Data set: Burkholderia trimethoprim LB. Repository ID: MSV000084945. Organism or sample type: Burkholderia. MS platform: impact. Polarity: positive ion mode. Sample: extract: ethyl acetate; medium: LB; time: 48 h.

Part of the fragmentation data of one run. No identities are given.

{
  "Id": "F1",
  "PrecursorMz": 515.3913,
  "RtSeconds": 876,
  "mass": [85.1012,95.0855,112.0276,131.0008,197.0807,223.0479,231.1424,240.1470,295.1951,313.2051,331.2152,350.2569,350.7595,351.2602,359.2614,387.2401,388.2444,515.3953],
  "RelativeIntensity": [64,47,336,145,106,213,451,72,144,142,123,1000,411,118,41,177,44,426]
}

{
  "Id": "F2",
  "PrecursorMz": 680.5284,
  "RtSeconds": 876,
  "mass": [231.1422,350.2573,350.7591,351.2601,353.2657,354.2690,515.3953,515.8973,516.3983],
  "RelativeIntensity": [125,655,281,69,1000,170,322,210,78]
}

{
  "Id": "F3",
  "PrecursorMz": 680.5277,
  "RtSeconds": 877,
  "mass": [231.1428,350.2575,350.7594,351.2608,353.2658,354.2697,515.3956,515.8973,516.3991],
  "RelativeIntensity": [125,715,292,73,1000,169,317,214,71]
}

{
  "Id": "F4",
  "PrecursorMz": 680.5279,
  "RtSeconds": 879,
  "mass": [231.1424,350.2574,350.7594,351.2603,353.2657,354.2695,515.3956,515.8976,516.3988],
  "RelativeIntensity": [118,727,305,80,1000,160,330,209,73]
}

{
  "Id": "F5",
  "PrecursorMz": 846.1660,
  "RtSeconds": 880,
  "mass": [350.2572,350.7592,351.2608,515.3948,515.8966,516.3983],
  "RelativeIntensity": [1000,422,106,376,245,87]
}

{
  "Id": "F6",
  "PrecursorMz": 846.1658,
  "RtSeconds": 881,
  "mass": [350.2567,350.7588,351.2602,515.3950,515.8961,516.3979],
  "RelativeIntensity": [1000,459,123,417,285,93]
}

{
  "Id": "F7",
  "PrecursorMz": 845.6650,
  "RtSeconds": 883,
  "mass": [350.2578,350.7595,351.2613,515.3938,515.8963,516.3995],
  "RelativeIntensity": [1000,406,105,488,319,131]
}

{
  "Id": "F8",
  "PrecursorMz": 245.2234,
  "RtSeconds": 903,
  "mass": [81.0707,91.0545,95.0856,105.0698,107.0856,109.1010,119.0847,120.0812,121.1009,133.1012,135.1173,147.1154,149.1319,161.1311,163.1477,175.1483,189.1632,245.2261],
  "RelativeIntensity": [74,84,132,114,138,95,110,117,110,144,74,70,91,113,112,131,136,1000]
}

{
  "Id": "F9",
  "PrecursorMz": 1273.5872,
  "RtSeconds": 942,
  "mass": [581.2429,582.2463,637.3060,638.3090,639.3126,1273.6016],
  "RelativeIntensity": [141,42,1000,337,65,338]
}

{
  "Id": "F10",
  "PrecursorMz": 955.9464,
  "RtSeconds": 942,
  "mass": [581.2429,582.2465,637.3055,638.3091,639.3120],
  "RelativeIntensity": [313,100,1000,366,79]
}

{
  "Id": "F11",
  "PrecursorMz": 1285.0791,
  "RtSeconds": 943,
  "mass": [581.2429,637.3063,638.3092,639.3107,659.2872,660.2896,661.2953,966.4412,966.9445,967.4471,1273.5996,1274.6033,1275.6089,1285.0924],
  "RelativeIntensity": [107,1000,343,79,636,215,46,115,130,78,418,302,130,229]
}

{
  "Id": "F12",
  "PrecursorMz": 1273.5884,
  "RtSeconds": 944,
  "mass": [581.2429,582.2466,637.3057,638.3093,639.3120,1273.6023],
  "RelativeIntensity": [185,53,1000,417,84,282]
}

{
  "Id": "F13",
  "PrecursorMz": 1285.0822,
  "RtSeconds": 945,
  "mass": [581.2438,582.2469,637.3058,638.3088,639.3143,659.2869,660.2916,661.2966,966.4459,966.9439,967.4460,1273.6027,1274.6040,1275.6110,1285.0916],
  "RelativeIntensity": [110,41,1000,346,60,723,237,60,123,115,50,394,295,119,242]
}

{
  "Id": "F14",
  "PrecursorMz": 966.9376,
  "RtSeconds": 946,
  "mass": [581.2438,582.2469,637.3060,638.3104,639.3118,659.2878,660.2912,661.2936,966.9458],
  "RelativeIntensity": [393,114,1000,384,74,904,311,85,786]
}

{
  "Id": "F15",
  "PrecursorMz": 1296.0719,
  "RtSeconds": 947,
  "mass": [637.3066,659.2877,660.2911,661.2932,977.4356,977.9363,978.4387,978.9405,1293.0780,1293.5804,1294.0863,1296.0844],
  "RelativeIntensity": [43,1000,350,66,180,184,109,42,58,67,43,343]
}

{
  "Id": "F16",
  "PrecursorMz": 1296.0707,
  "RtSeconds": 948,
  "mass": [659.2870,660.2900,661.2938,977.4352,977.9365,978.4388,978.9418,1293.0800,1293.5854,1296.0842],
  "RelativeIntensity": [1000,319,71,194,213,126,47,57,74,387]
}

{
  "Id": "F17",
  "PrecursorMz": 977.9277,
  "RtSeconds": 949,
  "mass": [637.3055,659.2877,660.2921,661.2936,974.9291,975.4462,977.9373],
  "RelativeIntensity": [53,1000,332,76,77,45,843]
}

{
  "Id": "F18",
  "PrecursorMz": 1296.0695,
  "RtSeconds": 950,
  "mass": [659.2872,660.2897,661.2919,977.4347,977.9399,978.4383,978.9382,1293.5807,1296.0835],
  "RelativeIntensity": [1000,350,71,185,229,113,62,55,364]
}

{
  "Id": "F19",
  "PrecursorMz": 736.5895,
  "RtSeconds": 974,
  "mass": [378.2892,378.7909,379.2921,381.2972,382.3008,557.4422,557.9444,558.4468],
  "RelativeIntensity": [316,153,44,1000,187,158,120,45]
}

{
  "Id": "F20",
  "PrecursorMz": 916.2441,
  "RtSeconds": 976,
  "mass": [378.2885,378.7910,379.2917,557.4424,557.9443,558.4448,558.9452,736.5942,737.0963],
  "RelativeIntensity": [1000,420,122,620,360,150,56,42,56]
}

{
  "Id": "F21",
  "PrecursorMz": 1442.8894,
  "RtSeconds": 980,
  "mass": [496.2943,497.2979,969.5985,970.6025,971.6057],
  "RelativeIntensity": [1000,288,389,225,66]
}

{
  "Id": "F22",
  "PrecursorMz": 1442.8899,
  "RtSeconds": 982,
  "mass": [496.2942,497.2982,498.3009,969.5974,970.6009,971.6055],
  "RelativeIntensity": [1000,286,44,438,253,72]
}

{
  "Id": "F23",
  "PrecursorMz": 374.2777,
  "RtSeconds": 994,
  "mass": [82.0651,118.0414,119.0444,120.0384,374.2819],
  "RelativeIntensity": [49,1000,55,193,161]
}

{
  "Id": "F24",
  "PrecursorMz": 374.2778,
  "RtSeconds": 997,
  "mass": [118.0413,119.0448,120.0385,374.2820],
  "RelativeIntensity": [1000,51,168,153]
}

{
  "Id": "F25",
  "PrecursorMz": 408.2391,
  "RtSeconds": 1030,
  "mass": [152.0025,153.0047,153.9996,239.2347,408.2430],
  "RelativeIntensity": [1000,74,354,52,117]
}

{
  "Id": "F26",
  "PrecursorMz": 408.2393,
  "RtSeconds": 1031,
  "mass": [152.0023,153.0065,153.9994,408.2439],
  "RelativeIntensity": [1000,52,288,102]
}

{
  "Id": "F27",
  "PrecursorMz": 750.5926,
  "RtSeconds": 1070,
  "mass": [301.1410,413.2656,414.2693],
  "RelativeIntensity": [109,1000,245]
}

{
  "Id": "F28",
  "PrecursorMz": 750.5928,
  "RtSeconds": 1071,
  "mass": [301.1409,413.2656,414.2693,748.5448],
  "RelativeIntensity": [138,1000,243,71]
}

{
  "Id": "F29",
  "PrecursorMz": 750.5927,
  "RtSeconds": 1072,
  "mass": [95.0855,301.1405,413.2661,414.2693,607.5284,608.5345,748.5496],
  "RelativeIntensity": [40,105,1000,238,81,56,138]
}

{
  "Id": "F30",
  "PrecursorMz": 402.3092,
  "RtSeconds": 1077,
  "mass": [118.0416,120.0386,402.3131],
  "RelativeIntensity": [1000,137,195]
}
